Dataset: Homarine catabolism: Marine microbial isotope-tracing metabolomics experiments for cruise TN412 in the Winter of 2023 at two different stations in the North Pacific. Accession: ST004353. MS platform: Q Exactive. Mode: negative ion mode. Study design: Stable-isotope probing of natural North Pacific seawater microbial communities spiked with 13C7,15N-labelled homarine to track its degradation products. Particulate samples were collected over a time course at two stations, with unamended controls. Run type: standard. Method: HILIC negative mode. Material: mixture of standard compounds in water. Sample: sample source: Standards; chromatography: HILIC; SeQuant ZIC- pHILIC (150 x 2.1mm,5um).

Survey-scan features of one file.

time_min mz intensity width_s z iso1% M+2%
7.75 199.073 8.4e4 6 - - -
7.75 193.073 8.1e4 9 - - -
7.75 200.057 7.7e4 8 - - -
7.75 149.082 7.7e4 8 - - -
7.75 243.100 7.5e4 12 - - -
7.75 138.030 7.4e4 31 - - -
7.75 180.077 7.4e4 10 - - -
7.75 205.073 7.3e4 9 - - -
7.75 115.050 7.3e4 6 - - -
7.75 119.035 6.8e4 15 - - -
7.75 112.050 6.5e4 7 - - -
7.75 176.057 6.3e4 14 - - -
7.75 230.105 6.1e4 18 - - -
7.75 241.084 6.0e4 8 - - -
7.75 162.030 5.7e4 6 - - -
7.75 117.045 5.7e4 16 - - -
7.75 110.071 5.6e4 6 - - -
7.75 242.104 5.4e4 11 - - -
7.75 100.003 5.4e4 17 - - -
7.75 99.055 4.9e4 16 - - -
7.75 96.959 4.2e4 10 - - -
7.77 93.045 7.0e4 15 - - -
7.78 115.039 4.4e4 20 - - -
7.80 214.080 1.4e5 350 - - -
7.80 82.960 4.5e4 13 - - -
7.83 194.905 5.7e4 18 - - -
7.83 336.327 4.0e4 33 - - -
7.84 107.037 5.8e4 7 - - -
7.84 293.176 5.0e4 5 - - -
7.84 93.019 4.8e4 10 - - -
7.84 239.105 4.4e4 13 - - -
7.86 61.017 2.6e5 8 - - -
7.86 211.912 5.9e4 28 - - -
7.88 283.637 4.4e4 1092 - - -
7.88 283.630 4.1e4 41 - - -
7.94 117.019 6.2e4 30 - - -
7.94 242.104 5.3e4 7 - - -
7.94 96.959 3.5e4 11 - - -
7.95 125.990 1.3e5 12 - - -
7.95 336.079 8.7e4 12 - - -
7.95 151.050 4.8e4 5 - - -
7.95 151.039 4.4e4 17 - - -
7.97 418.103 3.9e5 9 1 16 -
7.97 61.115 2.1e5 7 - - -
7.97 73.016 7.3e4 37 - - -
7.97 76.003 7.2e4 10 - - -
7.97 209.968 7.1e4 16 - - -
7.97 298.956 6.1e4 10 - - -
7.97 178.061 4.4e4 5 - - -
7.97 164.971 3.7e4 8 - - -
7.98 79.956 3.5e5 13 - - -
7.98 272.972 1.6e5 9 - - -
8.00 122.975 8.9e4 17 - - -
8.01 106.980 2.8e5 12 - - -
8.01 146.972 9.9e4 10 - - -
8.01 257.939 4.7e4 19 - - -
8.01 191.057 4.5e4 6 - - -
8.03 212.876 4.9e4 6 - - -
8.03 114.935 3.9e4 15 - - -
8.04 178.071 1.5e5 13 - - -
8.04 214.080 1.5e5 103 - - -
8.04 74.993 1.4e5 21 - - -
8.04 226.937 4.5e4 40 - - -
8.04 146.024 3.5e4 7 - - -
8.06 116.071 1.8e5 15 - - -
8.06 471.943 7.1e4 17 - - -
8.06 128.034 4.9e4 39 - - -
8.09 61.027 6.8e4 18 - - -
8.12 76.987 2.5e5 5 - - -
8.12 69.008 1.7e5 5 - - -
8.14 123.055 3.3e5 16 - - -
8.14 66.008 3.1e5 5 - - -
8.14 146.024 4.4e4 13 - - -
8.15 102.055 1.2e5 160 - - -
8.15 288.071 1.1e5 17 - - -
8.15 191.057 6.9e4 19 - - -
8.15 135.038 4.8e4 10 - - -
8.15 134.059 4.7e4 11 - - -
8.15 205.073 4.7e4 12 - - -
8.15 267.086 4.6e4 15 - - -
8.15 132.019 4.2e4 4 - - -
8.15 108.032 4.0e4 8 - - -
8.15 132.039 3.9e4 16 - - -
8.15 227.104 3.7e4 9 - - -
8.17 350.072 8.7e4 16 - - -
8.17 115.050 3.8e4 13 - - -
8.18 72.992 6.0e4 33 - - -
8.20 101.023 2.1e5 16 - - -
8.20 71.013 2.1e5 13 - - -
8.20 176.057 5.3e4 14 - - -
8.20 78.966 4.5e4 28 - - -
8.20 328.064 4.5e4 9 - - -
8.21 61.017 2.1e5 7 - - -
8.21 114.018 1.5e5 8 - - -
8.21 163.006 6.8e4 12 - - -
8.21 477.177 6.5e4 14 - - -
8.21 503.192 5.0e4 11 - - -
8.21 200.057 5.0e4 10 - - -
8.21 212.132 4.2e4 41 - - -
8.23 142.050 1.7e5 16 - - -
8.23 355.099 6.8e4 19 - - -
8.23 559.200 6.3e4 13 - - -
8.23 83.013 6.0e4 21 - - -
8.23 136.990 5.4e4 7 - - -
8.23 555.168 4.3e4 9 - - -
8.24 61.002 2.4e5 6 - - -
8.24 585.215 8.8e4 7 - - -
8.24 127.050 8.1e4 14 - - -
8.24 150.030 7.0e4 8 - - -
8.24 84.027 6.8e4 13 - - -
8.24 84.044 6.3e4 14 - - -
8.24 533.186 6.2e4 7 - - -
8.26 123.055 3.6e5 8 - - -
8.26 66.008 3.6e5 8 - - -
8.26 138.066 2.2e5 15 - - -
8.26 108.019 2.0e5 8 - - -
8.26 97.040 1.7e5 17 - - -
8.26 99.019 1.6e5 9 - - -
8.26 149.046 1.6e5 16 - - -
8.26 135.055 1.0e5 17 - - -
8.26 104.024 8.1e4 17 - - -
8.26 166.061 7.3e4 5 - - -
8.26 73.016 7.3e4 17 - - -
8.26 178.061 6.7e4 19 - - -
8.26 94.003 6.3e4 11 - - -
8.26 112.039 5.5e4 14 - - -
8.26 109.051 4.9e4 17 - - -
8.26 306.070 4.7e4 7 - - -
8.26 96.044 4.2e4 4 - - -
8.26 201.089 4.1e4 7 - - -
8.26 180.077 3.9e4 15 - - -
8.26 108.044 3.5e4 7 - - -
8.27 122.035 4.0e5 8 - - -
8.27 157.051 3.7e5 14 1 10 -
8.27 76.987 3.5e5 5 - - -
8.27 65.997 3.4e5 9 - - -
8.27 147.067 3.1e5 16 - - -
8.27 90.009 3.0e5 6 - - -
8.27 124.050 2.6e5 16 - - -
8.27 93.008 2.3e5 7 - - -
8.27 121.040 1.8e5 7 - - -
8.27 189.077 1.8e5 16 - - -
8.27 116.024 1.8e5 7 - - -
8.27 202.072 1.5e5 23 - - -
8.27 76.003 1.3e5 6 - - -
8.27 161.046 1.2e5 8 - - -
8.27 162.078 1.0e5 7 - - -
8.27 133.059 1.0e5 15 - - -
8.27 174.067 1.0e5 6 - - -
8.27 183.067 9.4e4 15 - - -
8.27 200.094 9.2e4 6 - - -
8.27 79.029 9.0e4 7 - - -
8.27 142.040 7.3e4 15 - - -
8.27 117.019 6.5e4 17 - - -
8.27 115.029 6.1e4 28 - - -
8.27 196.062 5.8e4 15 - - -
8.27 123.066 5.8e4 15 - - -
8.27 93.045 5.6e4 18 - - -
8.27 169.051 5.3e4 14 - - -
8.27 239.105 5.3e4 12 - - -
8.27 147.030 5.2e4 5 - - -
8.27 100.003 4.7e4 17 - - -
8.27 137.071 4.5e4 12 - - -
8.27 147.055 4.3e4 9 - - -
8.27 218.068 4.2e4 7 - - -
8.27 176.046 4.0e4 6 - - -
8.27 149.082 3.9e4 18 - - -
8.27 218.105 3.8e4 5 - - -
8.27 97.003 3.8e4 7 - - -
8.29 198.078 2.0e5 13 - - -
8.29 89.013 1.9e5 14 - - -
8.29 119.060 1.4e5 12 - - -
8.29 156.056 1.2e5 7 - - -
8.29 216.089 1.2e5 6 - - -
8.29 185.083 1.2e5 7 - - -
8.29 225.089 1.0e5 6 - - -
8.29 210.078 8.7e4 21 - - -
8.29 243.100 7.2e4 15 - - -
8.29 155.035 7.0e4 14 - - -
8.29 95.060 6.9e4 23 - - -
8.29 203.093 6.8e4 24 - - -
8.29 146.054 6.0e4 12 - - -
8.29 117.045 6.0e4 27 - - -
8.29 230.105 5.6e4 27 - - -
8.29 242.104 5.5e4 18 - - -
8.29 165.041 4.1e4 7 - - -
8.29 197.083 4.0e4 7 - - -
8.30 150.041 5.1e4 17 - - -
8.30 154.086 4.7e4 11 - - -
8.30 114.935 4.2e4 30 - - -
8.32 87.019 4.0e4 9 - - -
8.32 115.014 3.5e4 10 - - -
8.35 61.115 1.9e5 12 - - -
8.43 173.957 5.5e4 24 - - -
8.43 164.034 3.8e4 31 - - -
8.44 89.023 1.4e5 12 - - -
8.44 137.986 4.5e4 8 - - -
8.44 257.939 4.0e4 27 - - -
8.46 61.017 2.3e5 5 - - -
8.46 122.966 7.0e4 42 - - -
8.46 146.965 4.9e4 22 - - -
8.46 232.924 3.7e4 12 - - -
8.48 162.959 5.3e4 24 - - -
8.49 61.004 5.4e4 16 - - -
8.49 115.039 4.0e4 50 - - -
8.51 187.073 3.6e4 11 - - -
8.52 268.071 4.1e4 11 - - -
8.54 154.946 2.3e5 30 - - -
8.55 76.003 3.7e4 9 - - -
8.57 188.939 3.9e4 13 - - -
8.58 135.067 2.2e5 4 - - -
8.58 179.057 1.7e5 4 - - -
8.58 84.019 1.5e5 5 - - -
8.58 200.094 9.8e4 12 - - -
8.58 127.050 8.4e4 14 - - -
8.58 61.027 6.6e4 27 - - -
8.58 178.061 5.9e4 11 - - -
8.58 107.037 5.8e4 24 - - -
8.58 156.942 5.7e4 22 - - -
8.58 176.082 5.4e4 16 - - -
8.58 109.051 5.4e4 12 - - -
8.58 132.983 5.3e4 8 - - -
8.58 146.054 5.0e4 6 - - -
8.58 138.030 4.5e4 13 - - -
8.58 117.045 4.4e4 15 - - -
8.58 99.055 4.2e4 7 - - -
8.58 88.003 3.9e4 11 - - -
8.61 206.046 6.7e4 8 - - -
8.61 148.112 3.6e4 23 - - -
8.63 180.957 8.1e4 10 - - -
8.63 194.939 3.6e4 19 - - -
8.64 61.001 3.4e5 13 - - -
8.64 114.935 4.1e4 16 - - -
8.67 138.019 6.0e4 29 - - -
8.67 103.998 3.9e4 8 - - -
8.67 112.998 3.9e4 28 - - -
8.74 134.046 3.6e4 25 - - -
8.75 61.017 2.7e5 10 - - -
8.77 220.083 5.2e4 10 - - -
8.78 122.035 3.9e5 6 - - -
8.78 110.035 3.3e5 12 - - -
8.78 159.067 3.3e5 6 - - -
8.78 175.062 2.4e5 5 - - -
8.78 108.019 2.4e5 4 - - -
8.78 124.050 2.2e5 14 - - -
8.78 186.078 2.1e5 6 - - -
8.78 179.057 1.8e5 5 - - -
8.78 149.046 1.8e5 8 - - -
8.78 146.071 1.8e5 8 - - -
8.78 160.062 1.7e5 5 - - -
8.78 177.077 1.6e5 6 - - -
8.78 172.062 1.5e5 9 - - -
8.78 160.051 1.3e5 5 - - -
8.78 135.055 1.3e5 4 - - -
8.78 161.046 1.3e5 4 - - -
8.78 152.046 1.2e5 10 - - -
8.78 200.094 1.1e5 7 - - -
8.78 119.024 1.0e5 6 - - -
8.78 184.062 1.0e5 5 - - -
8.78 162.078 9.5e4 5 - - -
8.78 173.046 9.3e4 9 - - -
8.78 72.992 9.3e4 7 - - -
8.78 113.034 8.8e4 12 - - -
8.78 201.077 8.0e4 5 - - -
8.78 178.061 7.7e4 6 - - -
8.78 132.983 7.6e4 10 - - -
8.78 94.040 7.3e4 13 - - -
8.78 471.943 7.3e4 8 - - -
8.78 154.061 7.3e4 9 - - -
8.78 123.019 7.3e4 18 - - -
8.78 191.093 6.7e4 14 - - -
8.78 193.072 6.7e4 7 - - -
8.78 109.051 6.5e4 9 - - -
8.78 282.058 6.4e4 8 - - -
8.78 112.039 6.0e4 11 - - -
8.78 204.088 6.0e4 8 - - -
8.78 151.050 5.7e4 4 - - -
8.78 196.062 5.7e4 23 - - -
8.78 200.057 4.6e4 14 - - -
8.78 205.073 4.6e4 4 - - -
8.78 142.040 4.5e4 14 - - -
8.78 211.073 4.5e4 16 - - -
8.78 100.003 4.5e4 12 - - -
8.78 304.053 4.5e4 11 - - -
8.78 115.050 4.5e4 15 - - -
8.78 84.027 4.4e4 16 - - -
8.78 146.054 4.3e4 8 - - -
8.78 453.166 4.3e4 12 - - -
8.78 115.029 4.0e4 5 - - -
8.78 230.105 4.0e4 10 - - -
8.80 214.082 1.3e5 16 - - -
8.80 119.034 6.9e4 15 - - -
8.80 158.071 5.0e4 30 - - -
8.81 72.008 5.9e4 16 - - -
8.81 96.959 3.7e4 5 - - -
8.83 104.024 5.9e4 11 - - -
8.83 243.075 3.9e4 13 - - -
8.84 256.059 1.9e5 35 - - -
8.84 264.060 9.1e4 15 - - -
8.84 258.056 5.8e4 36 - - -
8.86 76.003 5.4e4 14 - - -
8.86 79.029 3.5e4 15 - - -
8.87 100.039 1.9e5 34 - - -
8.89 103.998 3.6e4 28 - - -
8.90 80.916 3.1e5 5 - - -
8.90 235.121 5.0e4 8 - - -
8.90 311.988 4.0e4 10 - - -
8.90 211.277 3.7e4 18 - - -
8.93 359.113 3.9e5 13 - - -
8.93 142.916 4.4e4 9 - - -
8.95 79.956 1.7e5 14 - - -
8.96 78.918 4.1e5 11 - - -
8.96 277.053 7.5e4 7 - - -
8.98 302.007 2.1e5 11 - - -
8.98 299.035 8.0e4 10 - - -
8.98 178.015 4.7e4 10 - - -
8.98 140.918 4.4e4 7 - - -
9.00 300.009 1.9e5 10 - - -
9.00 349.111 6.7e4 15 - - -
9.00 360.116 5.2e4 14 - - -
9.00 190.021 5.0e4 12 - - -
9.01 140.071 3.7e4 17 - - -
9.03 61.001 2.3e5 14 - - -
9.03 115.039 4.7e4 18 - - -
9.03 112.998 3.7e4 20 - - -
9.04 133.014 1.5e5 10 - - -
9.04 172.023 1.1e5 11 - - -
9.06 162.078 4.5e4 14 - - -
9.06 127.947 3.6e4 6 - - -
9.07 212.017 5.8e4 83 - - -
9.07 95.060 4.1e4 16 - - -
9.09 149.046 1.1e5 7 - - -
9.09 161.046 9.0e4 8 - - -
9.09 158.046 5.4e4 10 - - -
9.09 94.040 4.8e4 5 - - -
9.09 183.067 4.8e4 14 - - -
9.09 156.056 4.3e4 10 - - -
9.09 142.040 4.1e4 19 - - -
9.09 157.011 3.8e4 41 - - -
9.09 139.050 3.7e4 6 - - -
9.09 201.078 3.5e4 9 - - -
9.10 119.024 7.8e4 6 - - -
9.10 191.057 5.3e4 13 - - -
9.10 212.235 4.6e4 29 - - -
9.10 72.992 4.6e4 26 - - -
9.10 471.943 4.2e4 13 - - -
9.12 61.027 8.4e4 38 - - -
9.12 77.968 6.7e4 48 - - -
9.12 122.966 4.2e4 17 - - -
9.15 293.176 3.8e4 16 - - -
9.15 283.630 3.5e4 52 - - -
9.19 308.968 5.8e4 11 - - -
9.19 235.121 4.3e4 59 - - -
9.19 257.939 4.1e4 17 - - -
9.21 120.056 3.7e5 10 - - -
9.21 368.041 1.3e5 12 - - -
9.21 190.073 6.9e4 6 - - -
9.21 84.027 6.4e4 6 - - -
9.21 104.024 5.9e4 19 - - -
9.21 156.942 5.8e4 15 - - -
9.21 203.093 5.8e4 6 - - -
9.21 165.077 5.5e4 13 - - -
9.21 164.046 5.3e4 30 - - -
9.21 164.082 5.1e4 12 - - -
9.21 140.045 4.9e4 13 - - -
9.21 183.067 4.6e4 12 - - -
9.21 191.093 4.6e4 10 - - -
9.21 107.037 4.3e4 25 - - -
9.21 138.030 4.1e4 15 - - -
9.22 158.071 3.8e4 20 - - -
9.24 151.025 8.1e4 10 - - -
9.24 268.071 3.9e4 16 - - -
9.24 238.127 3.6e4 13 - - -
9.26 76.003 5.4e4 13 - - -
9.26 94.003 5.4e4 15 - - -
9.26 201.077 5.0e4 16 - - -
9.26 210.078 4.4e4 5 - - -
9.27 376.092 3.6e5 11 1 11 -
9.29 91.021 1.5e5 66 - - -
9.29 156.000 1.3e5 12 - - -
9.29 176.983 8.9e4 9 - - -
9.29 136.990 8.8e4 10 - - -
9.30 61.017 2.6e5 8 - - -
9.30 194.981 7.1e4 9 - - -
9.30 78.966 5.8e4 24 - - -
9.32 211.277 3.6e4 12 - - -
9.35 211.912 6.8e4 22 - - -
9.38 129.055 3.6e4 11 - - -
9.39 93.045 1.8e5 12 - - -
9.39 96.959 3.5e4 11 - - -
9.41 61.115 1.9e5 39 - - -
9.41 61.027 8.0e4 13 - - -
9.41 76.003 3.9e4 7 - - -
9.44 315.096 1.1e5 16 - - -
9.44 315.084 8.0e4 14 - - -
9.44 275.104 5.3e4 12 - - -
9.44 164.071 3.8e4 6 - - -
9.45 128.034 1.4e5 16 - - -
9.45 112.998 5.6e4 23 - - -
9.45 61.037 3.9e4 12 - - -
